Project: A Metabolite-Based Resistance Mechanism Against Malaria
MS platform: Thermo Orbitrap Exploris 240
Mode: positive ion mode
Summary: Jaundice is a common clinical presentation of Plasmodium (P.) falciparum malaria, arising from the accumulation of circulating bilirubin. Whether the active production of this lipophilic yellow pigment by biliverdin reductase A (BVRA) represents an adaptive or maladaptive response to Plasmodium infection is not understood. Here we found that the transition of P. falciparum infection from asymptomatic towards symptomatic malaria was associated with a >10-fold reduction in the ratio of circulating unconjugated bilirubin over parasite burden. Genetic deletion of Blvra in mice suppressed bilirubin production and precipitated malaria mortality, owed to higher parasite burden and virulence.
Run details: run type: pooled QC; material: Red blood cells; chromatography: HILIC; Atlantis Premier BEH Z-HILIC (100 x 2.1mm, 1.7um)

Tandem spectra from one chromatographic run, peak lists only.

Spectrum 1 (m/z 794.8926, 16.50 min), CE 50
high: 84.9018 110.0707 128.0669 138.1244 404.3452 511.3105

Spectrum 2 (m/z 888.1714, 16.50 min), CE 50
mid: 174.2139 210.9175
high: 110.0714 129.1022 418.0064

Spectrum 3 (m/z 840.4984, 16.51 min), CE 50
high: 553.3108 566.3054 654.3556 767.4340 837.7305

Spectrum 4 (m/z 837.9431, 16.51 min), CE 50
high: 103.0658 110.0714 120.0813 182.0620

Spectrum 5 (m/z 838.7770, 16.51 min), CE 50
mid: 398.9643
high: 87.9170 110.0713 120.0807 129.1025 136.0756

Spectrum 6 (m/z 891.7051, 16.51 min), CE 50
high: 555.8173 654.3595 767.2634 767.4371 768.4338 820.5021 824.9649

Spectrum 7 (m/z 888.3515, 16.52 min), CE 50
mid: 120.0814 129.1032 206.1476 313.3358 778.7396
high: 110.0714

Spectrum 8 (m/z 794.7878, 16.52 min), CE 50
high: 86.0958 110.0711 117.5080 120.0810 174.3919 381.6376

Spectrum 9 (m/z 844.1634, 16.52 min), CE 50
high: 654.3548 753.1993 841.9402

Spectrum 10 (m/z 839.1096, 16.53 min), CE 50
high: 110.0714 120.0810 305.0807 595.1398

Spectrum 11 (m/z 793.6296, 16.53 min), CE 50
high: 107.0407 224.0221 390.4102 408.7852

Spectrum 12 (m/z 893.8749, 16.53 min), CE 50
high: 433.5103 637.3265 654.3580 749.2631 812.8251
